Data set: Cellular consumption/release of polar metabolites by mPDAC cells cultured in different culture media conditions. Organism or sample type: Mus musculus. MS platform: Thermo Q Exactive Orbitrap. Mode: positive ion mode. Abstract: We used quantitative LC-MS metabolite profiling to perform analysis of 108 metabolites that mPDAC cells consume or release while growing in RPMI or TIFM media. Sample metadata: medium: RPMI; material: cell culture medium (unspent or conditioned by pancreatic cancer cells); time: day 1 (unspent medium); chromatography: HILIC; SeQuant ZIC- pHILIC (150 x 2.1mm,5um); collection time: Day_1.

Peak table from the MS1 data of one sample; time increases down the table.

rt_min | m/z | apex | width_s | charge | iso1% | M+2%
5.45 | 301.950 | 6.6e4 | 28 | - | - | -
5.45 | 188.445 | 6.5e4 | 24 | - | - | -
5.45 | 384.587 | 6.3e4 | 13 | - | - | -
5.45 | 89.217 | 5.9e4 | 22 | - | - | -
5.45 | 405.201 | 5.9e4 | 8 | - | - | -
5.45 | 119.328 | 5.8e4 | 25 | - | - | -
5.45 | 80.151 | 5.4e4 | 7 | - | - | -
5.45 | 81.562 | 5.0e4 | 22 | - | - | -
5.45 | 107.608 | 5.0e4 | 22 | - | - | -
5.47 | 118.065 | 4.7e5 | 14 | - | - | -
5.47 | 377.175 | 4.3e5 | 11 | - | - | -
5.47 | 128.108 | 4.0e5 | 18 | - | - | -
5.47 | 144.081 | 3.4e5 | 14 | - | - | -
5.47 | 503.422 | 2.4e5 | 18 | - | - | -
5.47 | 244.064 | 2.1e5 | 16 | - | - | -
5.47 | 174.113 | 1.7e5 | 14 | - | - | -
5.47 | 135.076 | 1.1e5 | 11 | - | - | -
5.47 | 662.512 | 1.1e5 | 18 | - | - | -
5.47 | 315.159 | 1.1e5 | 17 | - | - | -
5.47 | 553.941 | 1.1e5 | 6 | - | - | -
5.47 | 250.988 | 9.6e4 | 14 | - | - | -
5.47 | 424.009 | 9.4e4 | 12 | - | - | -
5.47 | 556.364 | 8.9e4 | 19 | - | - | -
5.47 | 753.778 | 8.1e4 | 16 | - | - | -
5.47 | 115.991 | 7.9e4 | 7 | - | - | -
5.47 | 246.134 | 7.7e4 | 20 | - | - | -
5.47 | 469.809 | 7.7e4 | 19 | - | - | -
5.47 | 148.076 | 6.8e4 | 17 | - | - | -
5.47 | 386.327 | 6.2e4 | 41 | - | - | -
5.47 | 108.151 | 6.0e4 | 20 | - | - | -
5.47 | 133.064 | 5.8e4 | 17 | - | - | -
5.47 | 86.420 | 5.6e4 | 12 | - | - | -
5.47 | 162.113 | 5.4e4 | 13 | - | - | -
5.47 | 74.230 | 5.3e4 | 7 | - | - | -
5.47 | 99.431 | 5.2e4 | 14 | - | - | -
5.47 | 78.099 | 5.0e4 | 7 | - | - | -
5.47 | 75.805 | 5.0e4 | 7 | - | - | -
5.47 | 90.458 | 4.8e4 | 14 | - | - | -
5.47 | 113.241 | 4.8e4 | 16 | - | - | -
5.47 | 121.901 | 4.7e4 | 20 | - | - | -
5.49 | 210.051 | 4.3e5 | 18 | - | - | -
5.49 | 355.369 | 3.7e5 | 339 | - | - | -
5.49 | 137.083 | 1.9e5 | 14 | - | - | -
5.49 | 159.565 | 1.9e5 | 23 | - | - | -
5.49 | 440.385 | 1.6e5 | 28 | - | - | -
5.49 | 168.069 | 1.2e5 | 18 | - | - | -
5.49 | 172.076 | 1.1e5 | 18 | - | - | -
5.49 | 212.106 | 1.1e5 | 13 | - | - | -
5.49 | 459.286 | 9.6e4 | 18 | - | - | -
5.49 | 159.505 | 9.1e4 | 20 | - | - | -
5.49 | 393.275 | 8.1e4 | 10 | - | - | -
5.49 | 136.097 | 7.5e4 | 32 | - | - | -
5.49 | 354.189 | 7.3e4 | 7 | - | - | -
5.49 | 505.244 | 7.1e4 | 17 | - | - | -
5.49 | 224.322 | 6.9e4 | 8 | - | - | -
5.49 | 263.136 | 6.6e4 | 10 | - | - | -
5.49 | 264.160 | 6.1e4 | 22 | - | - | -
5.49 | 237.124 | 5.6e4 | 7 | - | - | -
5.49 | 74.853 | 5.1e4 | 18 | - | - | -
5.49 | 216.330 | 4.7e4 | 7 | - | - | -
5.49 | 71.804 | 4.5e4 | 13 | - | - | -
5.51 | 167.084 | 6.2e5 | 17 | - | - | -
5.51 | 166.107 | 4.1e5 | 11 | - | - | -
5.51 | 262.144 | 1.4e5 | 44 | - | - | -
5.51 | 146.082 | 1.3e5 | 29 | - | - | -
5.51 | 176.092 | 1.3e5 | 24 | - | - | -
5.51 | 174.088 | 1.1e5 | 41 | - | - | -
5.51 | 208.138 | 9.5e4 | 13 | - | - | -
5.51 | 79.054 | 8.7e4 | 17 | - | - | -
5.51 | 169.094 | 8.1e4 | 16 | - | - | -
5.51 | 168.077 | 8.1e4 | 29 | - | - | -
5.51 | 512.504 | 7.4e4 | 22 | - | - | -
5.51 | 108.068 | 7.3e4 | 18 | - | - | -
5.51 | 256.176 | 7.2e4 | 34 | - | - | -
5.51 | 138.066 | 7.0e4 | 16 | - | - | -
5.51 | 668.282 | 5.8e4 | 10 | - | - | -
5.51 | 202.054 | 5.8e4 | 11 | - | - | -
5.51 | 208.133 | 5.7e4 | 14 | - | - | -
5.51 | 681.484 | 5.1e4 | 26 | - | - | -
5.51 | 506.432 | 5.1e4 | 16 | - | - | -
5.51 | 318.301 | 4.5e4 | 18 | - | - | -
5.53 | 166.069 | 2.6e5 | 17 | - | - | -
5.53 | 166.062 | 1.9e5 | 16 | - | - | -
5.53 | 166.117 | 1.7e5 | 7 | - | - | -
5.53 | 237.137 | 1.7e5 | 19 | - | - | -
5.53 | 312.112 | 1.6e5 | 18 | - | - | -
5.53 | 171.077 | 9.5e4 | 14 | - | - | -
5.53 | 247.140 | 8.0e4 | 17 | - | - | -
5.53 | 504.425 | 7.4e4 | 20 | - | - | -
5.53 | 141.066 | 6.4e4 | 20 | - | - | -
5.53 | 208.109 | 6.2e4 | 67 | - | - | -
5.53 | 109.809 | 6.1e4 | 37 | - | - | -
5.53 | 197.555 | 5.8e4 | 41 | - | - | -
5.53 | 218.139 | 5.7e4 | 10 | - | - | -
5.53 | 82.647 | 4.1e4 | 7 | - | - | -
5.55 | 165.076 | 3.2e5 | 18 | - | - | -
5.55 | 828.734 | 5.8e4 | 19 | - | - | -
5.55 | 136.105 | 5.7e4 | 54 | - | - | -
5.55 | 241.145 | 4.9e4 | 10 | - | - | -
5.57 | 164.092 | 7.2e4 | 17 | - | - | -
